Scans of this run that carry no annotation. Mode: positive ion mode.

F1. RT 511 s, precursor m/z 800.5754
WEAK (below 10%) | 184.022 185.072 783.553 797.555 798.567
MEDIUM (10-40%) | 782.565 800.573
STRONG (above 40% of base peak) | 184.074

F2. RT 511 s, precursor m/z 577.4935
MEDIUM (10-40%) | 81.075 153.122 165.124 177.115 179.146 195.139 241.194 243.206 249.220 265.260 280.199 293.175 296.226 298.269 299.790 327.113 345.153 365.119 405.361 459.323 559.434 560.445
STRONG (above 40% of base peak) | 189.112 277.217 278.216 295.231 575.384 575.426

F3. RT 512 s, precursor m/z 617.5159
WEAK (below 10%) | 149.108 171.112 227.167 241.187 258.195 259.207 275.176 275.262 297.210 308.051 324.255 325.286 336.196 339.256 603.469
MEDIUM (10-40%) | 177.168 278.179 319.227 335.222 337.187 519.425 600.505 614.492 615.356 615.625
STRONG (above 40% of base peak) | 615.436 615.480 617.513

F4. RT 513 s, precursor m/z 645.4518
MEDIUM (10-40%) | 119.091 151.123 262.077 468.293
STRONG (above 40% of base peak) | 109.057 140.111 155.106 184.069 227.118 237.138 251.251 263.093 277.223 311.257 335.210 343.218 351.222 351.256 391.247 507.435 541.346 561.321 629.458 642.426 642.496 643.381 643.429 643.486

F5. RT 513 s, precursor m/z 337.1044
WEAK (below 10%) | 112.074 121.100 128.097 149.130 198.170 247.219 263.226 267.219 277.249 321.327 333.412 334.067 335.000
STRONG (above 40% of base peak) | 337.105

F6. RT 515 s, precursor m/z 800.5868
WEAK (below 10%) | 185.073 783.496 784.596 798.554
MEDIUM (10-40%) | 782.566 783.572 800.578
STRONG (above 40% of base peak) | 184.072

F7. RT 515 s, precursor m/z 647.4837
WEAK (below 10%) | 183.115 203.102 228.138 289.169 300.197 337.050 503.285 507.444 609.467 628.497
MEDIUM (10-40%) | 95.083 172.132 275.198 277.205 337.099 337.271 339.235 339.294 349.239 507.377 613.478 627.451 628.430 629.481 631.480 632.478 644.418
STRONG (above 40% of base peak) | 645.470

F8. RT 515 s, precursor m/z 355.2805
MEDIUM (10-40%) | 222.063 279.226
STRONG (above 40% of base peak) | 222.042 321.298 336.257 353.331

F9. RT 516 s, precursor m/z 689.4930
WEAK (below 10%) | 161.089 185.148 318.233 321.164 673.587
MEDIUM (10-40%) | 193.118 195.106 203.107 223.043 223.087 254.154 261.122 266.146 269.145 297.002 319.228 350.199 377.272 427.329 432.283 491.303 545.460 585.360 599.376 686.479 687.392
STRONG (above 40% of base peak) | 687.480 689.496

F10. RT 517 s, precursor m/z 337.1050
WEAK (below 10%) | 100.079 141.136 241.865 303.309 321.329 335.186 335.213
STRONG (above 40% of base peak) | 337.103

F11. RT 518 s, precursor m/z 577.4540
MEDIUM (10-40%) | 95.086 98.030 119.068 152.121 166.129 171.118 176.098 181.151 189.106 193.135 251.153 255.166 265.245 278.226 296.232 337.121 351.244 405.367 409.395 557.440 559.455 574.423 575.339 575.489
STRONG (above 40% of base peak) | 277.218 293.215 295.228 575.415

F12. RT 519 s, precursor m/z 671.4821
WEAK (below 10%) | 133.049 146.992 189.101 202.176 211.077 217.191 237.211 257.192 260.189 277.224 331.106 347.184 369.196 375.246 389.231 393.224 447.214 633.497 651.456 668.488 669.399
MEDIUM (10-40%) | 303.209 335.221 391.250 583.372 669.451 669.486
STRONG (above 40% of base peak) | 671.488

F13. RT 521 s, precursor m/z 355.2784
STRONG (above 40% of base peak) | 111.116 141.116 171.057 196.177 222.021 256.260 279.180 284.258 293.105 312.352 313.311 315.325 353.304

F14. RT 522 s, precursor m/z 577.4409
MEDIUM (10-40%) | 91.048 123.110 149.094 156.144 179.151 218.997 219.177 235.141 247.217 259.210 271.131 275.175 277.174 278.220 283.213 283.241 296.230 319.269 325.217 338.173 360.296 461.363 560.460 574.413
STRONG (above 40% of base peak) | 277.219 295.225 559.430 575.458

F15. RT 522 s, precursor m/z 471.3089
WEAK (below 10%) | 247.226 272.180 297.283 305.203 413.374
MEDIUM (10-40%) | 96.094 180.979 213.159 241.148 244.077 247.196 264.231 327.252 355.353 389.341 412.367 427.346 456.278 469.282 469.355
STRONG (above 40% of base peak) | 471.315

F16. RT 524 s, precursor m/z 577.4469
MEDIUM (10-40%) | 147.115 173.111 175.153 177.126 189.114 206.171 261.109 265.234 269.251 284.227 286.873 293.207 295.172 295.196 300.273 311.213 349.247 377.208 540.192 559.475 560.451 574.431 575.368 575.435
STRONG (above 40% of base peak) | 277.218 295.228 339.289 577.446

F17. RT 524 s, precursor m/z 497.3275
WEAK (below 10%) | 109.105 124.028 189.119 196.171 197.161 202.066 212.208 214.156 224.150 230.063 232.128 241.998 261.117 261.235 263.237 269.179 269.250 359.306 380.291 448.384 479.340 495.280 495.357
MEDIUM (10-40%) | 213.144 224.197 323.282 495.401
STRONG (above 40% of base peak) | 497.331

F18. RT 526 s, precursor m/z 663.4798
MEDIUM (10-40%) | 109.076 124.994 175.112 177.166 189.134 267.167 299.258 327.089 339.291 367.230 383.114 383.149 439.093 496.261 497.270 508.453 521.444 551.291 576.387 577.918 607.369 608.364 630.484 647.462 661.479
STRONG (above 40% of base peak) | 439.201 495.270 551.342

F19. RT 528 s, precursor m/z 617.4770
WEAK (below 10%) | 124.087 215.143 309.263 332.276 615.446
MEDIUM (10-40%) | 125.089 177.130 180.137 195.064 195.084 200.131 229.119 235.142 243.181 265.245 335.170 336.216 337.270 339.284 370.316 479.302 503.385 531.368 532.372 602.447 615.496
STRONG (above 40% of base peak) | 335.217 617.471

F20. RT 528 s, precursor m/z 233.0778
MEDIUM (10-40%) | 177.075
STRONG (above 40% of base peak) | 233.075

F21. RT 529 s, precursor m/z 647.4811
WEAK (below 10%) | 129.054 265.206 277.228 293.191 293.243 303.158 311.248 337.081 355.281 387.244 505.371 627.421 627.460 629.462 630.477 630.509 632.490 645.556
MEDIUM (10-40%) | 335.222 337.106 339.284 365.230 557.358 557.393 558.402 628.475 645.473
STRONG (above 40% of base peak) | 647.485

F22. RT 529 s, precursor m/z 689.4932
WEAK (below 10%) | 116.084 184.077 239.237 269.091 307.274 309.183 378.294 392.254 398.328 449.390 464.286 475.334 575.434 601.362
MEDIUM (10-40%) | 149.131 243.179 263.126 333.196 350.202 561.348 601.420 602.420 619.390 686.441 686.545 687.518
STRONG (above 40% of base peak) | 687.457 689.497

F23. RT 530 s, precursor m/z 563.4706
MEDIUM (10-40%) | 121.108 135.089 163.127 173.130 181.119 202.172 203.095 207.133 217.201 262.229 269.226 279.243 281.225 283.202 286.238 288.193 311.215 369.226 395.350 405.373 489.421 547.427 561.440
STRONG (above 40% of base peak) | 261.220 285.239 335.259 545.454 563.473

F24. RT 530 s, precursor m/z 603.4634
WEAK (below 10%) | 126.094 139.115 167.111 171.151 177.126 205.082 206.064 213.005 227.138 237.184 265.242 283.218 291.200 295.229 311.235 311.291 322.223 333.189 339.283 349.234 413.374 452.326 507.325 587.386 587.435 587.477
MEDIUM (10-40%) | 601.435
STRONG (above 40% of base peak) | 603.458

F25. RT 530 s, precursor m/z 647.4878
WEAK (below 10%) | 93.068 151.115 155.001 227.141 291.195 336.207 340.279 348.303 368.257 418.260 632.416 632.513 633.489
MEDIUM (10-40%) | 179.110 293.206 335.225 337.104 339.287 351.238 365.227 367.245 391.245 391.270 523.383 557.321 557.382
STRONG (above 40% of base peak) | 645.471 647.487

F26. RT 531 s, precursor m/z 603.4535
MEDIUM (10-40%) | 93.071 108.058 109.099 123.120 125.070 161.132 176.103 224.182 275.202 277.256 295.221 306.258 315.091 316.312 319.312 321.180 351.258 365.115 409.310 412.334 457.309 506.328 587.466 590.496 601.357 601.508
STRONG (above 40% of base peak) | 319.228 601.436

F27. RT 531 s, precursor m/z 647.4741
WEAK (below 10%) | 161.132 173.091 229.086 234.224 245.194 247.221 279.235 285.107 292.233 293.214 313.274 323.295 349.229 366.237 391.264 493.389 507.362 557.365 558.407 605.460 631.366
MEDIUM (10-40%) | 335.202 337.110 339.294 630.472 631.478 645.457
STRONG (above 40% of base peak) | 647.480

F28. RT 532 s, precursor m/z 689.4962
WEAK (below 10%) | 179.087 183.143 285.234 286.175 293.184 295.166 311.265 460.365 462.344 488.361 577.441 629.437
MEDIUM (10-40%) | 184.085 195.055 214.147 342.229 390.224 433.270 531.327 546.359 559.390 560.405 686.426 686.528 687.485 687.552
STRONG (above 40% of base peak) | 545.376 689.499

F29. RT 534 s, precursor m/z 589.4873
STRONG (above 40% of base peak) | 109.103 111.120 125.059 153.125 163.142 192.140 193.084 206.129 210.127 210.141 223.157 224.202 259.213 273.254 290.219 295.209 308.218 311.261 326.238 327.235 335.203 353.242 359.300 360.296 373.329 515.467 569.463 587.425

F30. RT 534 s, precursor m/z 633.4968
MEDIUM (10-40%) | 107.053 113.043 121.100 149.133 227.133 230.149 275.208 321.274 323.284 337.250 340.289 350.202 352.257 353.256 354.248 493.388 495.443 613.436 614.461 616.478 617.463 631.396
STRONG (above 40% of base peak) | 339.285 615.475 617.499 630.472 631.478 633.504

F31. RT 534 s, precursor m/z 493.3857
MEDIUM (10-40%) | 95.051 109.102 147.085 179.090 193.130 210.199 213.159 224.207 235.212 237.239 250.241 251.232 264.250 278.214 297.275 323.228 323.295 324.280 339.277 401.355 419.296 419.365 475.373 476.410 489.783 489.818 491.440
STRONG (above 40% of base peak) | 493.382

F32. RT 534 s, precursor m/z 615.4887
STRONG (above 40% of base peak) | 93.072 105.070 159.108 167.113 170.104 186.088 196.165 217.151 219.141 219.211 253.187 259.207 277.192 298.160 300.153 319.271 321.288 322.280 327.183 332.140 334.221 336.271 338.218 344.255 374.273 461.329 469.342 613.504

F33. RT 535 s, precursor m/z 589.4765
WEAK (below 10%) | 98.097 124.013 143.102 161.131 177.152 188.125 233.188 297.236 312.251 335.221 353.233 571.473
MEDIUM (10-40%) | 189.123 192.141 247.236 261.223 279.234 290.208 293.180 305.183 308.223 334.245 335.268 336.270 407.238 573.508 587.424
STRONG (above 40% of base peak) | 589.484

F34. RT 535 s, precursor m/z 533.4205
WEAK (below 10%) | 81.071 93.072 97.094 111.121 123.117 160.125 175.119 182.189 183.136 184.142 195.092 195.191 221.162 251.206 278.175 300.287 311.238 321.266 325.256 335.273 385.251 472.419 490.380 515.425 531.381 531.413
MEDIUM (10-40%) | 121.099
STRONG (above 40% of base peak) | 533.420

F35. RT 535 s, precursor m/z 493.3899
WEAK (below 10%) | 160.081 165.054 392.278 401.353 477.480 491.379
MEDIUM (10-40%) | 93.076 109.105 110.104 121.107 124.092 173.125 183.102 207.094 213.128 213.155 227.177 234.129 238.176 241.211 323.311 374.266 440.469 455.254 475.345 475.391 491.321
STRONG (above 40% of base peak) | 493.393

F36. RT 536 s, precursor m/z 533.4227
WEAK (below 10%) | 91.053 95.085 121.105 123.116 141.118 163.150 165.171 172.105 193.161 203.173 227.125 229.039 251.131 251.153 279.193 306.186 331.277 413.351 531.497
MEDIUM (10-40%) | 161.130 177.061 187.152 191.181 251.209 291.220 531.345 531.407
STRONG (above 40% of base peak) | 533.418

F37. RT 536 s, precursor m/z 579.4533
MEDIUM (10-40%) | 97.068 99.081 135.114 185.153 237.198 240.193 251.189 251.223 277.170 285.206 286.257 298.238 299.200 306.225 316.233 323.288 351.264 352.276 404.218 561.244 561.368 562.443 562.461 577.467
STRONG (above 40% of base peak) | 179.144 277.217 285.241 561.454

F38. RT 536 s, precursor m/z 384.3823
STRONG (above 40% of base peak) | 95.080 97.101 101.082 139.111 183.195 208.220 240.216 254.238 275.250 331.334 349.252 359.148 365.348 366.363

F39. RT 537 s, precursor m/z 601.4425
WEAK (below 10%) | 95.083 133.098 229.235 271.187 291.194 293.208 295.226 308.224 309.253 316.164 317.212 319.191 319.225 321.228 327.262 330.235 351.251 373.235 392.197 401.382 415.239 425.376 599.448
MEDIUM (10-40%) | 125.086 249.147 365.136 599.498
STRONG (above 40% of base peak) | 601.444

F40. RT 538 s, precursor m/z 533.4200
MEDIUM (10-40%) | 97.058 107.086 135.066 151.099 157.092 185.109 195.143 210.141 251.212 252.187 259.133 259.184 259.237 280.271 291.271 306.156 325.199 334.287 392.120 396.283 417.255 420.361 441.376 459.382 495.362 515.417 531.380
STRONG (above 40% of base peak) | 533.424

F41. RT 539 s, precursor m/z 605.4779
MEDIUM (10-40%) | 93.069 95.076 121.071 121.102 149.058 179.139 180.123 213.136 278.218 279.239 295.296 311.196 313.261 351.252 587.420 587.506 588.396 589.462 602.334 602.490 603.416
STRONG (above 40% of base peak) | 277.211 293.211 311.253 587.459 588.465 602.444 603.465

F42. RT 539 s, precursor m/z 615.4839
MEDIUM (10-40%) | 105.030 172.097 203.184 227.123 237.204 242.129 286.218 291.222 315.213 315.233 317.240 321.257 323.273 335.234 335.265 337.273 339.243 383.342 422.357 453.330 484.435 506.448 595.491 597.458 600.465 613.512
STRONG (above 40% of base peak) | 333.210 615.491

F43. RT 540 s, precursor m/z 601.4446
MEDIUM (10-40%) | 107.072 125.134 139.113 152.153 163.119 179.139 183.139 211.152 224.090 275.143 279.154 297.230 298.173 311.255 317.173 317.211 318.223 319.197 319.252 351.260 366.159 522.441 548.413 584.438 587.439 598.480 599.421
STRONG (above 40% of base peak) | 601.452

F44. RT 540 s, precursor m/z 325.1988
WEAK (below 10%) | 323.277
STRONG (above 40% of base peak) | 325.198

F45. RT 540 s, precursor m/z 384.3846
MEDIUM (10-40%) | 267.330 367.243 380.985 381.347
STRONG (above 40% of base peak) | 84.046 128.111 153.160 173.071 250.055 331.340 338.336 341.919 366.380 367.377 382.252

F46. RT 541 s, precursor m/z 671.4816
WEAK (below 10%) | 128.079 181.107 252.272 266.267 282.277 295.202 297.248 321.248 324.204 338.274 339.294 390.204 390.295 407.296 485.363 491.370 493.352 533.432 574.406 635.519 655.493
MEDIUM (10-40%) | 323.291 333.209 339.258 340.290 668.520 669.456
STRONG (above 40% of base peak) | 671.483

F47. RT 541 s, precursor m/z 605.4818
MEDIUM (10-40%) | 227.166 241.193 259.192 263.220 274.198 275.204 278.212 293.189 294.216 298.261 303.181 311.209 312.254 351.204 365.136 479.393 517.210 585.475 588.429 588.464 589.480 602.441 603.425 603.451 603.516
STRONG (above 40% of base peak) | 277.216 311.262 587.467

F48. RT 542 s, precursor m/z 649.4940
MEDIUM (10-40%) | 97.010 121.103 226.188 227.128 229.126 233.115 317.215 320.248 324.317 338.098 341.281 351.259 390.245 392.250 405.260 531.378 557.468 559.374 616.495 632.491 646.444 649.497
STRONG (above 40% of base peak) | 293.213 337.105 339.282 367.250 631.490 647.468

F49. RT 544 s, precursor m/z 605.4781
MEDIUM (10-40%) | 147.121 220.205 237.172 285.229 313.244 325.225 339.222 339.277 348.234 349.266 351.274 354.235 363.232 365.137 507.387 585.463 587.423 587.468 588.520 589.466 589.535 590.465 602.484 603.357 603.384
STRONG (above 40% of base peak) | 277.216 311.256 603.452

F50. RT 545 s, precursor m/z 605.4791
MEDIUM (10-40%) | 125.099 163.111 168.167 235.159 250.178 309.251 319.184 339.296 365.096 367.141 473.340 588.534 590.457 602.473 602.526 603.406
STRONG (above 40% of base peak) | 91.057 109.066 277.194 277.215 283.173 352.256 365.138 587.423 587.463 589.485 603.452 603.490

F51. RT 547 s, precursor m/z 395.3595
WEAK (below 10%) | 393.216
MEDIUM (10-40%) | 95.091 135.116 159.112 221.162 267.160 273.256 299.268 330.167 334.343 377.328 390.853 393.396
STRONG (above 40% of base peak) | 97.091 395.365

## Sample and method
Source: Homo sapiens
MS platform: maXis
Treatment: decomposition of donor body outdoors
Extract: 80% methanol
Method: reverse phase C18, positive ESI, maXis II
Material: skin swab
Clinical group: deceased
Dataset: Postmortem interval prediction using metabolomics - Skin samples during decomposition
